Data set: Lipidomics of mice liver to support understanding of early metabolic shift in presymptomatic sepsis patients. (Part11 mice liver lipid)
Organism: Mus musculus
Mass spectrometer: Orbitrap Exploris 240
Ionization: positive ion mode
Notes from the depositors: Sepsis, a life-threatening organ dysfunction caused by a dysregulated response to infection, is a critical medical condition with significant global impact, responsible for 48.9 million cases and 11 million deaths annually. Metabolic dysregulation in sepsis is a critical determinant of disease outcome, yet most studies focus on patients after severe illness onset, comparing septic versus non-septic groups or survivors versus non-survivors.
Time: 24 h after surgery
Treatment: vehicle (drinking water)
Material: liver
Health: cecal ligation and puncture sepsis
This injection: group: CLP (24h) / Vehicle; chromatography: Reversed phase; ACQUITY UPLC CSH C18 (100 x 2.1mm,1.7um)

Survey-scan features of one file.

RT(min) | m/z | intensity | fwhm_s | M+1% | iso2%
5.96 | 756.554 | 4.5e7 | 14 | 47 | 13
6.06 | 788.522 | 7.8e6 | 7 | 51 | 14
6.07 | 806.569 | 3.0e7 | 7 | 51 | 14
6.08 | 780.554 | 2.1e7 | 7 | 47 | 14
6.15 | 850.251 | 3.2e8 | 6 | 79 | 69
6.15 | 202.078 | 7.4e6 | 7 | 13 | -
6.15 | 892.299 | 4.2e6 | 7 | 89 | 73
6.15 | 871.180 | 3.6e6 | 7 | 81 | 68
6.16 | 878.282 | 3.2e7 | 5 | 88 | 72
6.16 | 906.314 | 8.5e6 | 7 | 91 | 74
6.16 | 815.214 | 2.2e6 | 7 | 80 | 60
6.23 | 626.216 | 2.3e6 | 6 | 57 | 39
6.29 | 730.245 | 6.4e6 | 6 | 60 | 51
6.30 | 702.214 | 7.8e6 | 7 | 64 | 49
6.33 | 782.569 | 1.7e8 | 7 | 49 | 14
6.33 | 804.551 | 7.2e6 | 6 | 50 | -
6.33 | 698.499 | 3.9e6 | 6 | 51 | 14
6.33 | 754.562 | 3.1e6 | 7 | 58 | -
6.52 | 730.245 | 1.5e7 | 7 | 64 | -
6.52 | 733.244 | 3.6e6 | 7 | - | -
6.54 | 707.169 | 6.1e6 | 6 | 62 | 47
6.54 | 723.143 | 5.1e6 | 6 | 66 | 56
6.54 | 744.260 | 4.8e6 | 7 | 71 | 53
6.54 | 595.137 | 4.6e6 | 7 | 58 | 44
6.54 | 667.176 | 2.4e6 | 7 | - | -
6.55 | 702.213 | 2.8e7 | 7 | 66 | 50
6.55 | 732.244 | 7.4e6 | 7 | - | -
6.59 | 738.507 | 2.7e6 | 10 | 45 | -
6.61 | 756.554 | 6.8e7 | 7 | 46 | 11
6.63 | 744.554 | 2.4e7 | 7 | 47 | 12
6.63 | 790.538 | 2.8e6 | 5 | 47 | 15
6.65 | 369.352 | 4.7e6 | 9 | 29 | 4
6.67 | 764.522 | 4.2e6 | 16 | 46 | 22
6.68 | 578.478 | 5.9e6 | 5 | 43 | 9
6.69 | 703.575 | 7.8e7 | 9 | 47 | 14
6.69 | 583.433 | 3.1e6 | 5 | 44 | 13
6.72 | 725.557 | 3.6e6 | 5 | 55 | 14
6.76 | 829.554 | 2.1e7 | 10 | - | -
6.78 | 806.569 | 1.7e9 | 7 | 52 | 15
6.78 | 844.525 | 1.2e7 | 10 | - | -
6.78 | 807.493 | 5.1e6 | 6 | - | -
6.78 | 825.543 | 3.6e6 | 8 | 117 | -
6.78 | 817.558 | 3.4e6 | 7 | 85 | -
6.78 | 201.646 | 2.2e6 | 8 | - | -
6.79 | 740.522 | 2.1e7 | 7 | 49 | 17
6.79 | 1220.339 | 3.0e6 | 6 | 147 | -
6.80 | 202.078 | 1.7e7 | 7 | 13 | -
6.80 | 830.557 | 6.6e6 | 10 | 21 | -
6.80 | 203.086 | 4.7e6 | 6 | - | -
6.80 | 1231.335 | 2.3e6 | 7 | 113 | -
6.81 | 806.490 | 9.4e6 | 7 | - | -
6.82 | 828.551 | 4.1e7 | 10 | - | -
6.82 | 890.523 | 2.8e6 | 10 | 63 | -
6.82 | 829.054 | 2.3e6 | 9 | - | -
6.82 | 422.762 | 2.2e6 | 7 | - | -
6.84 | 845.528 | 5.9e6 | 10 | 40 | -
6.85 | 770.570 | 7.4e6 | 10 | 57 | 13
6.85 | 706.539 | 2.4e6 | 6 | 39 | -
6.98 | 738.647 | 4.0e6 | 8 | 44 | 12
7.00 | 832.585 | 9.4e7 | 8 | 54 | 16
7.00 | 854.567 | 4.8e6 | 7 | 55 | 15
7.01 | 836.544 | 1.2e7 | 7 | 56 | 18
7.15 | 744.260 | 2.7e7 | 7 | 69 | 54
7.21 | 792.554 | 2.7e6 | 5 | - | -
7.22 | 732.554 | 2.9e7 | 8 | 44 | 12
7.22 | 536.165 | 3.1e6 | 7 | 52 | 41
7.23 | 909.545 | 3.7e6 | 7 | 56 | 20
7.26 | 627.535 | 1.4e7 | 7 | 51 | 12
7.26 | 782.691 | 2.9e6 | 8 | - | -
7.27 | 904.591 | 8.6e7 | 7 | 52 | 16
7.27 | 887.564 | 1.9e7 | 7 | 52 | -
7.27 | 858.599 | 4.4e6 | 8 | 56 | -
7.27 | 930.607 | 3.3e6 | 8 | 43 | -
7.29 | 782.569 | 1.4e9 | 8 | 49 | 13
7.29 | 764.522 | 4.2e8 | 8 | 48 | 14
7.33 | 202.078 | 1.4e7 | 9 | - | -
7.33 | 203.086 | 4.1e6 | 8 | - | -
7.33 | 837.610 | 2.5e6 | 8 | - | -
7.34 | 704.526 | 3.7e6 | 6 | 54 | 17
7.35 | 786.504 | 7.4e6 | 11 | 46 | -
7.35 | 820.525 | 7.4e6 | 11 | 41 | 18
7.36 | 804.551 | 2.6e7 | 12 | 48 | -
7.36 | 654.508 | 3.5e6 | 7 | 48 | -
7.49 | 830.567 | 7.5e6 | 9 | 53 | -
7.49 | 880.261 | 2.2e6 | 5 | 73 | 62
7.50 | 760.201 | 7.4e6 | 7 | 62 | 58
7.50 | 852.231 | 6.4e6 | 7 | 76 | 62
7.50 | 705.591 | 5.6e6 | 8 | 53 | -
7.50 | 846.541 | 2.3e6 | 10 | 47 | 58
7.51 | 808.585 | 1.5e8 | 12 | 50 | 14
7.52 | 820.584 | 6.9e6 | 8 | 52 | -
7.53 | 790.537 | 8.6e7 | 8 | 54 | 15
7.53 | 812.545 | 1.4e7 | 8 | 53 | 21
7.53 | 880.590 | 3.8e6 | 8 | 67 | -
7.54 | 604.493 | 2.5e6 | 9 | - | -
7.56 | 797.530 | 5.3e6 | 15 | - | -
7.57 | 398.762 | 3.0e6 | 9 | - | -
7.57 | 630.509 | 3.0e6 | 8 | - | -
7.58 | 759.455 | 4.0e6 | 11 | - | -
7.58 | 1182.333 | 2.3e6 | 12 | - | -
7.59 | 758.569 | 3.3e9 | 9 | 47 | 12
7.59 | 1148.337 | 6.4e6 | 8 | - | -
7.60 | 202.078 | 2.3e7 | 10 | 14 | -
7.60 | 777.541 | 6.5e6 | 10 | 60 | -
7.60 | 203.086 | 5.4e6 | 9 | - | -
7.60 | 835.604 | 3.5e6 | 8 | - | -
7.61 | 769.556 | 5.1e6 | 10 | 109 | -
7.61 | 812.039 | 2.5e6 | 6 | - | -
7.62 | 759.501 | 8.2e6 | 8 | - | -
7.63 | 1148.843 | 8.4e6 | 8 | 33 | -
7.63 | 778.047 | 7.6e6 | 8 | 51 | -
7.63 | 834.596 | 4.5e6 | 13 | - | -
7.64 | 776.232 | 6.2e6 | 10 | 52 | 54
7.64 | 1149.345 | 5.6e6 | 9 | - | -
7.64 | 1156.322 | 5.0e6 | 8 | 118 | -
7.64 | 1159.336 | 3.0e6 | 9 | 116 | -
7.64 | 742.199 | 2.6e6 | 7 | - | -
7.65 | 770.563 | 3.1e6 | 11 | - | -
7.66 | 780.551 | 4.3e7 | 14 | 47 | -
7.66 | 796.525 | 1.0e7 | 14 | - | -
7.66 | 842.521 | 3.9e6 | 14 | - | -
7.66 | 741.192 | 3.2e6 | 8 | - | -
7.67 | 781.055 | 3.0e6 | 13 | - | -
7.69 | 1182.829 | 2.7e6 | 6 | 101 | -
7.81 | 700.234 | 9.6e6 | 7 | 69 | 53
7.85 | 784.585 | 4.5e8 | 9 | 48 | 13
7.85 | 806.567 | 2.6e7 | 10 | 47 | -
7.85 | 820.585 | 1.6e7 | 8 | 49 | -
7.86 | 740.522 | 9.2e7 | 8 | 48 | 13
7.86 | 822.540 | 6.4e6 | 9 | 45 | 18
7.86 | 762.504 | 4.4e6 | 9 | 42 | -
7.87 | 1480.038 | 2.2e6 | 6 | 91 | 48
8.03 | 924.270 | 2.0e8 | 8 | 87 | 79
8.05 | 952.301 | 1.4e7 | 9 | 88 | 82
8.05 | 980.333 | 6.8e6 | 9 | 88 | 77
8.05 | 966.316 | 3.5e6 | 9 | 84 | 77
8.06 | 850.251 | 2.7e6 | 9 | 78 | 64
8.10 | 766.538 | 3.0e7 | 12 | 48 | 13
8.14 | 880.261 | 4.7e6 | 9 | 78 | 69
8.14 | 796.585 | 2.8e6 | 9 | 46 | -
8.15 | 753.613 | 3.6e7 | 9 | 45 | 12
8.15 | 775.595 | 2.6e6 | 8 | 42 | 11
8.17 | 852.230 | 6.5e6 | 9 | 79 | 62
8.17 | 908.293 | 3.2e6 | 9 | 86 | 69
8.17 | 752.607 | 2.6e6 | 9 | - | -
8.18 | 810.599 | 8.3e6 | 9 | 47 | 15
8.18 | 580.494 | 2.2e6 | 8 | 40 | 9
8.19 | 808.585 | 1.1e7 | 14 | 54 | -
8.19 | 585.449 | 3.2e6 | 8 | 39 | 9
8.19 | 601.423 | 2.7e6 | 8 | 42 | 12
8.20 | 716.522 | 5.7e7 | 9 | 43 | 11
8.20 | 730.540 | 5.5e6 | 7 | 53 | 16
8.20 | 738.504 | 3.6e6 | 9 | 46 | -
8.21 | 735.496 | 6.5e6 | 7 | 50 | 15
8.21 | 751.470 | 5.7e6 | 7 | - | -
8.21 | 746.569 | 4.1e6 | 9 | 45 | 13
8.22 | 766.575 | 3.2e6 | 9 | 48 | 13
8.24 | 752.473 | 2.9e6 | 7 | - | -
8.26 | 748.528 | 2.8e6 | 9 | 49 | 14
8.40 | 684.556 | 7.7e6 | 7 | 47 | 12
8.43 | 661.480 | 1.2e7 | 7 | 46 | 11
8.43 | 656.525 | 1.2e7 | 8 | 44 | 11
8.43 | 677.454 | 8.2e6 | 8 | 47 | 16
8.43 | 778.538 | 3.1e6 | 9 | 51 | -
8.43 | 698.573 | 2.3e6 | 8 | 52 | 13
8.44 | 606.509 | 1.4e7 | 7 | 42 | 10
8.44 | 611.465 | 1.2e7 | 7 | 44 | 10
8.44 | 796.585 | 7.9e6 | 9 | 47 | 14
8.44 | 648.557 | 2.3e6 | 7 | 46 | 12
8.45 | 627.439 | 9.2e6 | 9 | 41 | 13
8.45 | 634.541 | 6.1e6 | 8 | 44 | 10
8.45 | 772.585 | 5.9e6 | 9 | 48 | 13
8.46 | 742.538 | 3.1e7 | 9 | 47 | 12
8.46 | 764.520 | 2.3e6 | 10 | 48 | -
8.69 | 766.538 | 2.5e6 | 15 | 53 | -
8.70 | 834.601 | 2.2e6 | 11 | 56 | -
8.81 | 772.585 | 1.4e7 | 12 | 48 | 14
8.91 | 706.541 | 3.2e6 | 9 | 51 | 18
8.91 | 711.496 | 2.5e6 | 9 | 49 | 14
8.92 | 632.525 | 9.1e6 | 9 | 47 | 11
8.92 | 637.480 | 6.5e6 | 9 | 43 | 10
8.95 | 660.556 | 3.8e6 | 8 | 47 | 12
8.96 | 653.454 | 5.0e6 | 9 | 44 | 15
8.97 | 724.527 | 4.2e6 | 10 | 50 | 15
8.99 | 810.601 | 5.9e6 | 10 | 49 | 15
9.01 | 731.606 | 8.3e6 | 8 | 48 | 17
9.03 | 872.556 | 4.4e6 | 7 | 56 | 21
9.04 | 834.600 | 3.0e8 | 9 | 53 | 16
9.05 | 856.582 | 1.8e7 | 9 | 51 | 15
9.05 | 202.078 | 3.1e6 | 10 | 12 | -
9.08 | 754.538 | 3.6e6 | 9 | 49 | -
9.11 | 860.616 | 2.6e6 | 11 | 67 | 20
9.12 | 656.525 | 2.5e6 | 19 | 46 | -
9.13 | 734.569 | 3.2e7 | 11 | 44 | 11
9.21 | 632.525 | 1.0e7 | 9 | 44 | 10
9.21 | 637.480 | 7.7e6 | 9 | 42 | 10
9.21 | 653.454 | 5.9e6 | 10 | 42 | 14
9.21 | 660.557 | 4.0e6 | 10 | 46 | 11
9.38 | 810.601 | 3.8e6 | 11 | 48 | 16
9.41 | 710.572 | 1.3e7 | 13 | 54 | 14
